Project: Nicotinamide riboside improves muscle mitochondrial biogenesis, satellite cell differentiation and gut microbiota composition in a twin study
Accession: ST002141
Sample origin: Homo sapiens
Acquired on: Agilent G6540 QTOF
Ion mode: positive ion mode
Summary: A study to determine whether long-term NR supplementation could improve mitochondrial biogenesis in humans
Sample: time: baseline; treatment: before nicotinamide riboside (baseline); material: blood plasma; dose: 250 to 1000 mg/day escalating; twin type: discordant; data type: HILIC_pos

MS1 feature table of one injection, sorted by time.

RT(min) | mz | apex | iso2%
10.73 | 139.047 | 4.7e2 | -
10.73 | 227.159 | 3.9e2 | -
10.74 | 239.083 | 5.9e2 | -
10.74 | 123.083 | 4.7e2 | -
10.75 | 740.632 | 4.1e2 | -
10.77 | 251.185 | 7.3e2 | -
10.77 | 172.956 | 7.1e2 | -
10.77 | 214.179 | 5.2e2 | -
10.78 | 428.338 | 5.5e2 | -
10.78 | 395.166 | 5.5e2 | -
10.78 | 211.087 | 3.8e2 | -
10.79 | 226.177 | 5.6e2 | -
10.79 | 226.159 | 5.6e2 | -
10.79 | 196.127 | 5.2e2 | -
10.80 | 243.134 | 3.8e2 | -
10.81 | 124.039 | 6.7e2 | -
10.84 | 179.126 | 4.2e2 | -
10.85 | 333.296 | 4.8e2 | -
10.85 | 196.123 | 4.6e2 | -
10.85 | 683.598 | 4.6e2 | -
10.85 | 214.179 | 3.8e2 | -
10.86 | 123.055 | 5.2e2 | -
10.86 | 768.702 | 4.8e2 | -
10.87 | 700.626 | 8.9e2 | -
10.87 | 822.754 | 4.7e2 | -
10.87 | 808.735 | 4.0e2 | -
10.88 | 377.327 | 8.1e2 | -
10.88 | 848.769 | 5.7e2 | -
10.88 | 821.743 | 3.8e2 | -
10.89 | 794.716 | 4.3e2 | -
10.89 | 295.211 | 4.2e2 | -
10.89 | 820.740 | 4.1e2 | -
10.89 | 354.336 | 4.0e2 | -
10.89 | 836.767 | 3.9e2 | -
10.90 | 824.772 | 6.1e2 | -
10.90 | 796.734 | 5.4e2 | -
10.90 | 874.784 | 4.4e2 | -
10.90 | 200.165 | 4.1e2 | -
10.90 | 337.330 | 3.8e2 | -
10.91 | 112.040 | 5.7e2 | -
10.91 | 810.752 | 3.9e2 | -
10.92 | 902.811 | 5.2e2 | -
10.93 | 257.222 | 4.9e2 | -
10.93 | 256.263 | 4.6e2 | -
10.93 | 218.077 | 3.8e2 | -
10.94 | 351.332 | 6.2e2 | -
10.94 | 381.340 | 6.0e2 | -
10.94 | 392.290 | 4.1e2 | -
10.94 | 119.090 | 3.9e2 | -
10.94 | 240.194 | 3.8e2 | -
10.96 | 333.300 | 8.6e2 | -
10.97 | 211.170 | 4.5e2 | -
10.97 | 454.374 | 3.9e2 | -
10.99 | 226.180 | 1.2e3 | -
10.99 | 462.320 | 5.1e2 | -
10.99 | 234.223 | 4.8e2 | -
10.99 | 209.156 | 4.3e2 | -
11.01 | 110.060 | 6.3e2 | -
11.01 | 294.210 | 4.5e2 | -
11.02 | 229.198 | 1.1e3 | -
11.02 | 279.159 | 6.2e2 | -
11.02 | 220.134 | 4.3e2 | -
11.02 | 760.580 | 3.9e2 | -
11.04 | 123.092 | 7.8e2 | -
11.04 | 208.169 | 5.9e2 | -
11.04 | 313.331 | 5.6e2 | -
11.04 | 300.205 | 4.0e2 | -
11.05 | 484.408 | 7.4e2 | -
11.05 | 372.272 | 6.4e2 | -
11.05 | 107.070 | 5.6e2 | -
11.05 | 251.184 | 5.4e2 | -
11.05 | 352.322 | 4.2e2 | -
11.05 | 255.206 | 4.0e2 | -
11.06 | 601.469 | 5.5e2 | -
11.06 | 676.679 | 4.9e2 | -
11.06 | 169.086 | 4.5e2 | -
11.07 | 542.430 | 5.8e2 | -
11.07 | 498.399 | 4.9e2 | -
11.07 | 256.226 | 4.8e2 | -
11.07 | 147.055 | 4.6e2 | -
11.07 | 152.070 | 4.3e2 | -
11.07 | 606.389 | 3.9e2 | -
11.07 | 226.123 | 3.8e2 | -
11.08 | 89.060 | 5.3e2 | -
11.09 | 378.323 | 1.0e3 | -
11.09 | 230.174 | 4.8e2 | -
11.09 | 349.294 | 4.2e2 | -
11.09 | 216.159 | 4.0e2 | -
11.09 | 440.358 | 3.9e2 | -
11.09 | 586.459 | 3.8e2 | -
11.09 | 125.071 | 3.7e2 | -
11.09 | 528.408 | 3.7e2 | -
11.10 | 605.388 | 1.3e3 | -
11.10 | 136.050 | 1.0e3 | -
11.10 | 123.095 | 7.4e2 | -
11.10 | 297.243 | 5.3e2 | -
11.11 | 206.190 | 7.0e2 | -
11.11 | 337.327 | 6.5e2 | -
11.12 | 218.077 | 5.2e2 | -
11.13 | 658.509 | 9.8e2 | -
11.13 | 262.254 | 6.2e2 | -
11.13 | 629.499 | 4.8e2 | -
11.13 | 344.230 | 4.5e2 | -
11.13 | 240.193 | 4.5e2 | -
11.13 | 484.379 | 4.4e2 | -
11.13 | 528.426 | 4.2e2 | -
11.14 | 239.082 | 1.2e3 | -
11.14 | 277.199 | 7.7e2 | -
11.14 | 365.344 | 7.4e2 | -
11.14 | 311.186 | 5.2e2 | -
11.14 | 234.097 | 5.2e2 | -
11.14 | 508.545 | 3.9e2 | -
11.15 | 354.337 | 7.4e2 | -
11.15 | 352.319 | 6.3e2 | -
11.15 | 782.570 | 4.7e2 | -
11.15 | 196.126 | 4.1e2 | -
11.16 | 279.162 | 6.0e2 | -
11.16 | 200.164 | 5.2e2 | -
11.16 | 356.314 | 4.4e2 | -
11.17 | 195.186 | 5.7e2 | -
11.17 | 547.399 | 4.8e2 | -
11.17 | 344.225 | 4.1e2 | -
11.18 | 290.285 | 4.9e2 | -
11.18 | 172.170 | 4.6e2 | -
11.18 | 172.133 | 4.1e2 | -
11.18 | 716.546 | 3.8e2 | -
11.19 | 381.341 | 6.1e2 | -
11.19 | 422.349 | 5.7e2 | -
11.19 | 325.199 | 5.5e2 | -
11.19 | 454.370 | 4.6e2 | -
11.19 | 394.160 | 4.2e2 | -
11.19 | 272.257 | 4.1e2 | -
11.21 | 396.355 | 6.1e2 | -
11.21 | 283.177 | 5.8e2 | -
11.22 | 145.076 | 5.6e2 | -
11.23 | 298.046 | 3.7e2 | -
11.24 | 305.267 | 5.2e2 | -
11.24 | 240.197 | 5.0e2 | -
11.24 | 498.403 | 4.5e2 | -
11.25 | 208.170 | 6.9e2 | -
11.25 | 243.206 | 6.2e2 | -
11.25 | 319.285 | 6.1e2 | -
11.25 | 306.283 | 4.5e2 | -
11.27 | 111.055 | 6.6e2 | -
11.27 | 268.226 | 4.2e2 | -
11.28 | 392.286 | 4.6e2 | -
11.28 | 223.217 | 4.3e2 | -
11.29 | 282.279 | 1.4e3 | -
11.29 | 325.202 | 7.0e2 | -
11.29 | 272.258 | 4.7e2 | -
11.29 | 133.085 | 4.7e2 | -
11.29 | 645.498 | 4.5e2 | -
11.29 | 760.579 | 4.5e2 | -
11.30 | 138.102 | 4.4e2 | -
11.30 | 732.547 | 3.7e2 | -
11.31 | 235.133 | 6.9e2 | -
11.31 | 199.180 | 5.1e2 | -
11.33 | 256.263 | 8.3e2 | -
11.33 | 198.184 | 5.0e2 | -
11.33 | 429.336 | 4.9e2 | -
11.33 | 279.156 | 4.0e2 | -
11.34 | 410.346 | 6.5e2 | -
11.34 | 659.518 | 5.9e2 | -
11.34 | 300.201 | 5.1e2 | -
11.34 | 153.138 | 4.8e2 | -
11.34 | 149.023 | 4.5e2 | -
11.35 | 318.024 | 4.0e2 | -
11.36 | 199.129 | 1.1e3 | -
11.36 | 123.055 | 6.0e2 | -
11.36 | 759.573 | 4.1e2 | -
11.37 | 354.334 | 5.9e2 | -
11.37 | 250.180 | 3.9e2 | -
11.37 | 263.083 | 3.7e2 | -
11.38 | 214.180 | 7.7e2 | -
11.38 | 209.162 | 6.4e2 | -
11.38 | 365.345 | 6.2e2 | -
11.38 | 454.372 | 5.7e2 | -
11.38 | 388.255 | 3.9e2 | -
11.38 | 349.295 | 3.8e2 | -
11.39 | 256.173 | 8.0e2 | -
11.39 | 230.175 | 5.6e2 | -
11.39 | 155.117 | 5.4e2 | -
11.39 | 228.229 | 5.0e2 | -
11.39 | 244.263 | 4.9e2 | -
11.40 | 746.561 | 4.8e2 | -
11.40 | 208.171 | 4.3e2 | -
11.40 | 182.136 | 3.7e2 | -
11.41 | 758.568 | 7.0e2 | -
11.41 | 372.346 | 5.9e2 | -
11.41 | 164.143 | 5.7e2 | -
11.41 | 216.195 | 4.9e2 | -
11.41 | 281.248 | 4.5e2 | -
11.41 | 211.171 | 4.3e2 | -
11.41 | 547.396 | 4.1e2 | -
11.41 | 226.120 | 4.0e2 | -
11.42 | 313.329 | 5.7e2 | -
11.42 | 422.348 | 5.7e2 | -
11.42 | 295.225 | 4.9e2 | -
11.43 | 234.096 | 7.4e2 | -
11.43 | 272.222 | 4.9e2 | -
11.44 | 139.050 | 9.5e2 | -
11.44 | 237.232 | 8.2e2 | -
11.44 | 251.185 | 7.8e2 | -
11.44 | 408.332 | 6.2e2 | -
11.44 | 235.133 | 4.6e2 | -
11.44 | 300.206 | 4.1e2 | -
11.45 | 279.161 | 5.4e2 | -
11.45 | 392.287 | 4.6e2 | -
11.46 | 153.138 | 4.0e2 | -
11.47 | 147.056 | 5.8e2 | -
11.47 | 528.427 | 5.5e2 | -
11.47 | 89.059 | 3.7e2 | -
11.48 | 193.143 | 9.8e2 | -
11.48 | 131.162 | 5.7e2 | -
11.48 | 508.549 | 5.7e2 | -
11.49 | 283.175 | 6.9e2 | -
11.49 | 364.308 | 6.7e2 | -
11.49 | 138.102 | 5.9e2 | -
11.49 | 369.348 | 5.9e2 | -
11.49 | 256.226 | 4.7e2 | -
11.49 | 110.060 | 3.7e2 | -
11.50 | 107.070 | 5.0e2 | -
11.51 | 218.078 | 6.3e2 | -
11.51 | 760.577 | 3.8e2 | -
11.52 | 227.170 | 1.5e3 | -
11.52 | 208.169 | 6.4e2 | -
11.52 | 152.101 | 5.6e2 | -
11.53 | 150.074 | 4.1e2 | -
11.53 | 288.252 | 3.8e2 | -
11.54 | 243.207 | 8.9e2 | -
11.54 | 337.330 | 7.6e2 | -
11.54 | 372.349 | 6.9e2 | -
11.54 | 585.476 | 5.9e2 | -
11.54 | 484.393 | 5.9e2 | -
11.54 | 379.319 | 4.9e2 | -
11.54 | 272.221 | 3.8e2 | -
11.55 | 300.202 | 8.2e2 | -
11.55 | 157.170 | 6.1e2 | -
11.55 | 172.134 | 5.9e2 | -
11.55 | 174.127 | 4.8e2 | -
11.55 | 396.359 | 4.5e2 | -
11.55 | 165.111 | 4.0e2 | -
11.55 | 711.208 | 3.9e2 | -
11.56 | 378.324 | 1.1e3 | -
11.56 | 318.026 | 6.1e2 | -
11.56 | 242.217 | 4.8e2 | -
11.56 | 356.077 | 4.1e2 | -
11.57 | 256.229 | 4.3e2 | -
11.58 | 245.194 | 8.7e2 | -
11.58 | 200.165 | 7.6e2 | -
11.58 | 213.144 | 7.5e2 | -
11.58 | 298.047 | 4.8e2 | -
11.58 | 716.550 | 4.6e2 | -
11.58 | 676.678 | 4.3e2 | -
11.58 | 343.293 | 4.1e2 | -
11.59 | 240.197 | 5.8e2 | -
11.59 | 225.124 | 4.8e2 | -
11.59 | 173.129 | 4.3e2 | -
11.59 | 226.121 | 4.3e2 | -
11.59 | 542.431 | 3.9e2 | -
11.60 | 198.184 | 6.1e2 | -
11.60 | 234.101 | 5.8e2 | -
11.60 | 169.086 | 4.8e2 | -
11.60 | 453.342 | 4.4e2 | -
11.60 | 149.024 | 3.9e2 | -
11.61 | 334.309 | 7.5e2 | -
11.61 | 659.513 | 6.6e2 | -
11.61 | 251.154 | 5.7e2 | -
11.61 | 498.401 | 5.1e2 | -
11.61 | 167.154 | 4.3e2 | -
11.62 | 406.202 | 5.0e2 | -
11.62 | 563.464 | 4.6e2 | -
11.62 | 167.117 | 4.4e2 | -
11.62 | 227.211 | 3.9e2 | -
11.62 | 223.174 | 3.9e2 | -
11.63 | 322.285 | 9.3e2 | -
11.63 | 223.217 | 6.8e2 | -
11.63 | 645.495 | 5.0e2 | -
11.63 | 586.455 | 4.7e2 | -
11.63 | 462.320 | 4.3e2 | -
11.64 | 279.162 | 5.6e2 | -
11.64 | 470.392 | 4.8e2 | -
11.64 | 508.546 | 3.9e2 | -
11.65 | 255.206 | 6.8e2 | -
11.65 | 199.180 | 4.6e2 | -
11.65 | 547.404 | 3.8e2 | -
11.65 | 393.320 | 3.8e2 | -
11.66 | 277.199 | 7.5e2 | -
11.66 | 171.149 | 5.8e2 | -
11.66 | 183.102 | 4.5e2 | -
11.66 | 300.289 | 4.3e2 | -
11.66 | 125.071 | 4.0e2 | -
11.67 | 364.307 | 7.5e2 | -
11.67 | 311.184 | 4.8e2 | -
11.67 | 563.468 | 4.0e2 | -
11.68 | 242.222 | 7.3e2 | -
11.68 | 74.096 | 4.8e2 | -
11.68 | 466.371 | 3.9e2 | -
11.69 | 131.082 | 5.0e2 | -
11.69 | 152.100 | 4.9e2 | -
11.69 | 297.244 | 4.6e2 | -
11.69 | 280.239 | 4.2e2 | -
11.69 | 225.121 | 4.0e2 | -
11.69 | 197.128 | 3.9e2 | -
11.69 | 209.129 | 3.7e2 | -
11.70 | 408.331 | 5.8e2 | -
11.70 | 252.202 | 4.7e2 | -
11.70 | 708.511 | 4.4e2 | -
11.70 | 392.342 | 3.8e2 | -
11.71 | 193.142 | 7.3e2 | -
11.71 | 394.312 | 5.7e2 | -
11.71 | 169.133 | 4.9e2 | -
11.72 | 394.164 | 9.8e2 | -
11.72 | 746.561 | 4.8e2 | -
11.72 | 300.225 | 3.9e2 | -
11.73 | 227.173 | 2.1e3 | -
11.73 | 337.327 | 7.8e2 | -
11.73 | 396.356 | 5.8e2 | -
11.73 | 645.499 | 4.5e2 | -
11.73 | 211.172 | 3.9e2 | -
11.74 | 230.173 | 5.0e2 | -
11.74 | 410.349 | 4.0e2 | -
11.74 | 341.357 | 3.9e2 | -
11.75 | 111.056 | 6.4e2 | -
11.75 | 114.065 | 6.0e2 | -
11.75 | 453.349 | 5.2e2 | -
11.75 | 252.207 | 3.8e2 | -
11.76 | 352.320 | 6.4e2 | -
11.76 | 359.095 | 3.7e2 | -
11.77 | 229.198 | 1.2e3 | -
11.77 | 312.156 | 4.6e2 | -
11.77 | 356.079 | 4.3e2 | -
11.77 | 182.135 | 4.3e2 | -
11.77 | 59.060 | 4.1e2 | -
11.78 | 378.328 | 9.0e2 | -
11.78 | 462.321 | 6.6e2 | -
11.78 | 224.129 | 6.0e2 | -
11.78 | 225.194 | 5.1e2 | -
11.78 | 142.123 | 4.4e2 | -
11.78 | 182.961 | 4.1e2 | -
11.78 | 496.342 | 3.9e2 | -
11.78 | 200.199 | 3.7e2 | -
11.79 | 262.253 | 7.9e2 | -
11.79 | 440.381 | 7.0e2 | -
11.79 | 213.139 | 6.8e2 | -
11.79 | 498.404 | 5.3e2 | -
11.79 | 202.179 | 3.8e2 | -
11.80 | 257.223 | 1.2e3 | -
11.80 | 124.039 | 6.2e2 | -
11.80 | 566.574 | 5.7e2 | -
11.80 | 198.185 | 5.3e2 | -
11.80 | 256.226 | 5.0e2 | -
11.80 | 161.073 | 4.5e2 | -
11.80 | 215.177 | 4.2e2 | -
11.81 | 100.112 | 4.9e2 | -
11.81 | 711.210 | 3.7e2 | -
11.82 | 218.077 | 7.4e2 | -
11.82 | 126.110 | 7.4e2 | -
11.82 | 216.196 | 6.1e2 | -
11.83 | 484.403 | 5.1e2 | -
11.84 | 181.170 | 8.5e2 | -
11.84 | 290.285 | 6.3e2 | -
11.84 | 629.502 | 5.7e2 | -
11.84 | 226.121 | 4.6e2 | -
11.84 | 115.086 | 4.5e2 | -
11.85 | 224.132 | 5.0e2 | -
11.85 | 211.089 | 4.4e2 | -
11.86 | 364.306 | 7.1e2 | -
11.86 | 256.263 | 6.9e2 | -
11.86 | 138.103 | 5.5e2 | -
11.86 | 356.076 | 5.3e2 | -
11.86 | 133.077 | 5.1e2 | -
11.86 | 406.204 | 4.7e2 | -
11.88 | 213.142 | 8.6e2 | -
11.88 | 309.298 | 8.4e2 | -
11.88 | 672.525 | 6.8e2 | -
11.88 | 349.294 | 5.3e2 | -
11.88 | 167.116 | 4.9e2 | -
11.88 | 392.336 | 4.4e2 | -
11.89 | 454.376 | 7.9e2 | -
11.89 | 209.162 | 6.7e2 | -
11.89 | 372.346 | 6.4e2 | -
11.89 | 340.282 | 4.5e2 | -
11.89 | 426.345 | 3.7e2 | -
11.89 | 251.248 | 3.7e2 | -
11.90 | 122.080 | 1.4e3 | -
11.90 | 372.274 | 7.7e2 | -
11.90 | 167.119 | 5.5e2 | -
11.90 | 288.254 | 4.7e2 | -
11.90 | 520.339 | 4.5e2 | -
11.90 | 235.130 | 4.0e2 | -
11.90 | 212.200 | 4.0e2 | -
11.90 | 133.075 | 4.0e2 | -
11.91 | 237.233 | 8.5e2 | -
11.91 | 255.205 | 6.4e2 | -
11.91 | 230.175 | 6.4e2 | -
11.91 | 272.257 | 4.9e2 | -
11.91 | 366.319 | 4.1e2 | -
11.91 | 141.103 | 4.0e2 | -
11.92 | 223.987 | 5.4e2 | -
